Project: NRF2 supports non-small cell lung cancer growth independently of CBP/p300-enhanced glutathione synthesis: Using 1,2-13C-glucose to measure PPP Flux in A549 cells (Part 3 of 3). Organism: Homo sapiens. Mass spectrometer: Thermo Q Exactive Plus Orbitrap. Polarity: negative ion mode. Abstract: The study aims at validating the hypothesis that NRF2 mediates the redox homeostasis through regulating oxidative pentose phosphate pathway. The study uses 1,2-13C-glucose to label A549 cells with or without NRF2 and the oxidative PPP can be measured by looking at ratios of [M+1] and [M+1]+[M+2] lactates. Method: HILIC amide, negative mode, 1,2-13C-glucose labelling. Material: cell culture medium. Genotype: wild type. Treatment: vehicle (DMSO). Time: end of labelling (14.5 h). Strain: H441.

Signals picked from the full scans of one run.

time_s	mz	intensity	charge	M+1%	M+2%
232	295.085	8.4e4	-	-	-
232	316.024	1.1e6	1	15	-
232	301.076	8.7e5	1	8	-
232	279.094	7.4e5	1	11	-
232	278.000	6.9e5	-	-	-
232	390.064	5.6e5	1	12	-
232	154.097	3.4e5	-	-	-
232	217.096	2.9e5	-	-	-
232	172.108	2.5e5	-	-	-
232	433.205	1.9e5	-	-	-
232	455.187	1.5e5	-	-	-
232	456.091	1.4e5	-	-	-
232	354.086	1.2e5	-	-	-
232	238.080	1.1e5	-	-	-
232	355.081	1.0e5	-	-	-
232	255.196	9.3e4	-	-	-
232	432.111	9.0e4	-	-	-
232	298.102	8.0e5	1	14	-
232	198.088	2.9e5	-	-	-
232	327.086	2.1e5	-	-	-
232	380.105	1.9e5	-	-	-
232	328.071	1.4e5	-	-	-
232	425.123	3.0e5	1	17	-
232	374.088	2.7e5	-	-	-
232	420.072	2.7e5	-	-	-
232	302.055	1.6e5	-	-	-
232	136.891	1.4e5	-	-	-
232	89.042	1.2e5	-	-	-
232	469.160	7.7e4	-	-	-
233	90.046	3.6e5	-	-	-
233	398.123	3.5e5	1	18	-
233	348.042	2.2e5	-	-	-
233	247.990	1.5e5	-	-	-
233	462.108	8.8e4	-	-	-
233	137.026	8.6e4	-	-	-
233	117.000	8.3e4	-	-	-
233	248.847	1.6e5	-	-	-
233	189.040	9.4e4	-	-	-
233	154.938	8.0e4	-	-	-
233	203.056	7.8e4	-	-	-
233	131.034	6.4e5	-	-	-
233	103.002	6.3e5	-	-	-
233	330.032	4.9e5	-	-	-
233	140.961	1.7e5	-	-	-
233	116.923	1.3e5	-	-	-
233	135.055	1.3e5	-	-	-
233	143.034	9.1e4	-	-	-
233	310.036	8.4e5	-	-	-
233	121.040	2.5e5	-	-	-
234	273.883	3.4e5	-	-	-
234	241.050	1.6e5	-	-	-
234	174.933	1.3e5	-	-	-
234	380.158	1.1e5	-	-	-
234	189.076	9.4e4	-	-	-
234	388.088	8.7e4	2	43	-
234	389.077	8.0e4	-	-	-
234	208.032	3.7e5	-	-	-
234	435.084	3.6e5	1	39	-
234	286.044	3.2e5	-	-	-
234	170.042	1.3e5	-	-	-
234	76.969	1.2e5	-	-	-
234	224.040	9.1e4	-	-	-
234	248.990	8.0e4	-	-	-
234	402.085	1.1e5	-	-	-
235	118.926	5.2e5	-	-	-
235	201.042	2.2e5	2	27	-
235	141.070	1.7e5	-	-	-
235	179.047	1.6e5	-	-	-
235	267.030	7.7e4	-	-	-
235	192.911	4.6e5	-	-	-
235	122.032	8.4e4	-	-	-
235	192.883	7.9e4	-	-	-
235	125.899	2.4e5	-	-	-
235	217.037	2.3e5	-	-	-
235	116.923	1.4e5	-	-	-
236	116.933	3.6e5	-	-	-
236	146.907	1.6e5	-	-	-
236	346.260	8.0e4	-	-	-
236	130.050	1.4e5	-	-	-
236	116.887	1.3e5	-	-	-
236	174.040	8.5e4	-	-	-
236	140.963	1.4e5	-	-	-
236	449.089	1.3e5	-	-	-
236	248.956	8.9e4	-	-	-
236	268.130	7.8e4	-	-	-
237	94.979	9.7e5	-	-	-
237	381.009	2.7e5	-	-	-
237	82.028	2.3e5	-	-	-
237	125.899	2.1e5	-	-	-
237	249.100	1.7e5	-	-	-
237	418.057	9.6e4	-	-	-
237	288.909	8.9e4	-	-	-
237	217.106	7.8e4	-	-	-
237	138.970	4.6e5	-	-	-
237	274.880	2.0e5	-	-	-
237	141.070	1.7e5	-	-	-
237	116.968	1.6e5	-	-	-
237	116.932	1.0e5	-	-	-
237	60.031	1.7e5	-	-	-
237	311.039	1.6e5	-	-	-
